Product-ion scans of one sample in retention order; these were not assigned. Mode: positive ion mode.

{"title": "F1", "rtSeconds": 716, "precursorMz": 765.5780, "mass": [254.818, 372.737, 428.698, 430.693, 432.691, 486.654, 488.652, 490.651, 546.614, 548.606, 550.606, 552.604, 604.575, 606.569], "height": [612, 434, 399, 595, 425, 437, 723, 475, 381, 987, 999, 410, 507, 788]}

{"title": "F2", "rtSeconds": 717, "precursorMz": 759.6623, "mass": [254.819, 256.820, 312.776, 374.727, 376.726, 430.698, 432.691, 434.688, 488.653, 490.652, 492.651, 546.615, 548.611, 550.613], "height": [177, 190, 206, 170, 232, 244, 447, 251, 657, 769, 999, 626, 375, 360]}

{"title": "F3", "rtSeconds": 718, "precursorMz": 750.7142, "mass": [256.818, 372.735, 374.732, 376.732, 427.732, 428.700, 430.693, 432.690, 434.690, 481.701, 485.691, 486.659, 487.688, 488.660], "height": [357, 567, 375, 251, 226, 306, 999, 593, 237, 220, 424, 267, 218, 516]}

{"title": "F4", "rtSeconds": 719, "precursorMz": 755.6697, "mass": [254.817, 256.812, 372.731, 374.732, 376.738, 430.694, 432.697, 434.687, 436.683, 486.651, 487.692, 488.654, 492.653, 546.621], "height": [348, 200, 229, 276, 191, 682, 999, 509, 166, 289, 376, 971, 259, 216]}

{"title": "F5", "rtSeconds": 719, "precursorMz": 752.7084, "mass": [256.815, 258.809, 372.736, 374.733, 378.718, 428.696, 430.693, 432.694, 434.685, 436.686, 483.701, 486.659, 488.654, 490.653], "height": [221, 212, 253, 400, 227, 239, 705, 877, 480, 243, 300, 353, 999, 370]}

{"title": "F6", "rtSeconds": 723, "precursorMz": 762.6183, "mass": [374.737, 418.775, 432.696, 486.655, 488.654, 544.613, 545.650, 546.609, 547.653, 548.609, 550.609, 603.606, 604.572, 606.565], "height": [221, 225, 177, 187, 289, 245, 243, 755, 187, 999, 600, 194, 495, 431]}

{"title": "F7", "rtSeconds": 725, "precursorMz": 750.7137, "mass": [196.859, 198.852, 254.820, 372.736, 374.733, 425.738, 427.734, 428.697, 430.692, 432.692, 434.689, 483.691, 485.694, 486.655], "height": [474, 237, 239, 429, 255, 386, 214, 444, 999, 582, 325, 201, 248, 460]}

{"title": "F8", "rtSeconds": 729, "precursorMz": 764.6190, "mass": [374.729, 428.699, 430.699, 488.654, 545.654, 546.615, 546.660, 548.608, 550.609, 552.602, 603.609, 604.571, 606.569, 608.571], "height": [137, 134, 253, 119, 137, 200, 127, 591, 999, 215, 142, 491, 654, 286]}

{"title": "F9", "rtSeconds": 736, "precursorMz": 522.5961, "mass": [119.978, 163.069, 196.864, 200.855, 200.882, 202.092, 227.200, 233.065, 265.001, 283.175, 289.077, 352.168, 420.352, 522.592], "height": [88, 90, 90, 97, 111, 128, 125, 95, 93, 104, 90, 111, 100, 999]}

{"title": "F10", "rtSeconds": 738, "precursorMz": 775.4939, "mass": [198.854, 256.819, 258.813, 312.780, 314.773, 372.738, 374.736, 430.695, 432.692, 434.688, 488.655, 490.659, 492.652, 550.610], "height": [327, 999, 295, 338, 390, 284, 289, 430, 289, 404, 312, 304, 387, 317]}

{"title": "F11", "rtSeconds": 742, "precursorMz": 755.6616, "mass": [254.818, 256.812, 372.733, 374.728, 376.726, 428.695, 430.694, 432.691, 434.687, 486.654, 487.689, 488.651, 492.652, 548.608], "height": [208, 231, 115, 116, 184, 163, 246, 594, 327, 244, 124, 999, 251, 118]}

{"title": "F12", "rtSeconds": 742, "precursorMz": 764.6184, "mass": [196.857, 198.850, 254.820, 256.814, 314.778, 372.736, 430.701, 432.693, 488.654, 546.611, 548.603, 550.601, 552.602, 606.566], "height": [190, 208, 349, 393, 190, 193, 250, 393, 381, 300, 632, 999, 286, 185]}

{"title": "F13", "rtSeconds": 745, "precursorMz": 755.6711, "mass": [256.816, 258.814, 370.743, 372.736, 374.729, 376.732, 430.695, 432.692, 485.694, 486.656, 488.655, 490.655, 492.653, 546.615], "height": [242, 315, 267, 280, 276, 222, 255, 651, 215, 475, 999, 626, 286, 365]}

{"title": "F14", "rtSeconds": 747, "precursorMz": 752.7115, "mass": [198.856, 254.819, 256.816, 314.777, 372.735, 374.730, 428.695, 429.731, 430.695, 432.692, 434.688, 485.689, 486.661, 488.656], "height": [170, 289, 215, 249, 233, 507, 353, 311, 590, 999, 449, 223, 566, 291]}

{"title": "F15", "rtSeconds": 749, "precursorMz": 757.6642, "mass": [254.816, 372.739, 382.778, 430.700, 432.693, 434.687, 436.682, 486.654, 488.653, 490.653, 492.651, 544.611, 546.615, 548.604], "height": [329, 281, 260, 546, 734, 641, 370, 298, 959, 999, 918, 270, 300, 310]}

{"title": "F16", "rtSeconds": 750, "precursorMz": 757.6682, "mass": [254.819, 256.816, 372.742, 374.734, 428.701, 430.697, 432.691, 434.692, 486.666, 488.654, 490.656, 544.626, 546.614, 548.607], "height": [314, 486, 266, 207, 257, 205, 523, 362, 279, 910, 999, 260, 371, 246]}

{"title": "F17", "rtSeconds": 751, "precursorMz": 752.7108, "mass": [196.857, 258.818, 374.734, 376.728, 428.699, 430.694, 432.693, 434.691, 485.695, 486.659, 488.655, 488.718, 490.653, 546.624], "height": [225, 186, 354, 247, 345, 924, 999, 470, 366, 345, 291, 218, 304, 188]}

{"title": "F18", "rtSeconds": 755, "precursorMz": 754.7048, "mass": [254.817, 256.815, 312.781, 370.737, 372.732, 428.695, 430.694, 432.690, 434.692, 436.685, 486.660, 488.654, 490.655, 544.617], "height": [211, 449, 306, 274, 605, 289, 863, 924, 999, 216, 384, 550, 615, 271]}

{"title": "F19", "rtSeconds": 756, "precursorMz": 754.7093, "mass": [254.818, 314.773, 315.148, 370.732, 372.740, 428.693, 430.697, 432.692, 434.686, 486.656, 488.654, 490.650, 544.618, 711.413], "height": [340, 209, 192, 198, 143, 158, 722, 999, 307, 359, 685, 463, 182, 150]}

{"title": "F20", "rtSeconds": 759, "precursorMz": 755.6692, "mass": [254.815, 374.731, 430.697, 432.694, 434.688, 486.659, 487.690, 488.652, 490.654, 544.617, 546.609, 711.379, 712.394, 713.377], "height": [359, 256, 697, 392, 363, 374, 371, 768, 999, 350, 359, 462, 309, 321]}

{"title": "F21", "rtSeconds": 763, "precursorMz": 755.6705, "mass": [256.816, 370.740, 383.758, 432.691, 434.691, 486.660, 487.701, 488.655, 490.655, 541.659, 544.615, 546.622, 711.382, 712.379], "height": [323, 303, 244, 740, 404, 386, 230, 999, 900, 290, 244, 294, 457, 283]}

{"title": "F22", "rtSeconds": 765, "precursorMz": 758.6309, "mass": [254.822, 256.816, 299.058, 312.777, 372.736, 430.695, 432.698, 434.690, 436.683, 486.667, 488.654, 544.616, 546.615, 548.611], "height": [311, 629, 326, 314, 655, 526, 514, 990, 323, 364, 999, 814, 655, 652]}

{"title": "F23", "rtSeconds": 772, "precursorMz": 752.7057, "mass": [256.815, 258.812, 260.804, 372.739, 374.729, 376.729, 428.694, 429.724, 430.692, 432.692, 434.688, 486.657, 488.653, 490.654], "height": [175, 190, 259, 217, 333, 270, 291, 221, 782, 999, 213, 215, 531, 270]}

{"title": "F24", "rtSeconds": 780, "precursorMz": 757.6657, "mass": [196.856, 256.814, 258.815, 312.780, 370.742, 374.734, 428.697, 430.693, 432.692, 434.691, 488.653, 490.653, 546.617, 548.607], "height": [267, 359, 227, 243, 239, 231, 545, 463, 262, 607, 999, 635, 517, 265]}

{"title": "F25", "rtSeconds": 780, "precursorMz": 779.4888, "mass": [200.857, 254.819, 256.814, 314.779, 370.741, 372.733, 428.702, 432.697, 434.686, 436.695, 457.725, 486.664, 492.652, 548.604], "height": [220, 757, 999, 206, 228, 561, 242, 328, 292, 239, 237, 369, 432, 283]}

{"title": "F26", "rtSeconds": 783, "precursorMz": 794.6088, "mass": [184.065, 185.094, 198.858, 202.163, 210.876, 288.945, 297.061, 312.785, 341.800, 348.945, 404.823, 415.995, 432.691, 445.028], "height": [999, 144, 169, 127, 123, 161, 146, 123, 132, 144, 134, 127, 167, 138]}

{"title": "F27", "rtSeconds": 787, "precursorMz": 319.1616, "mass": [143.051, 199.083, 211.081, 212.097, 213.105, 236.098, 238.102, 251.113, 252.120, 263.112, 278.133, 303.122, 303.976, 319.163], "height": [84, 75, 81, 198, 367, 142, 78, 79, 82, 104, 175, 141, 84, 999]}

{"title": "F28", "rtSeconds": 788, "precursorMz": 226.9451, "mass": [88.005, 90.965, 107.047, 109.068, 124.075, 143.053, 143.137, 145.070, 148.077, 157.062, 167.063, 188.078, 196.067, 213.103], "height": [149, 191, 457, 165, 999, 161, 161, 168, 269, 145, 147, 175, 161, 154]}

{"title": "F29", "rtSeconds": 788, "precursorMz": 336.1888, "mass": [107.047, 124.076, 148.077, 157.055, 169.073, 189.111, 211.100, 213.106, 230.131, 254.134, 255.123, 296.144, 319.159, 336.190], "height": [227, 352, 198, 169, 152, 233, 178, 213, 154, 211, 233, 625, 379, 999]}

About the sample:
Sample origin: Porites
MS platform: maXis
Study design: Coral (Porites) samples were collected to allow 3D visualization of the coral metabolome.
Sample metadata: material: coral tissue
Title: 3D Coral Metabolomics
Tags: coral
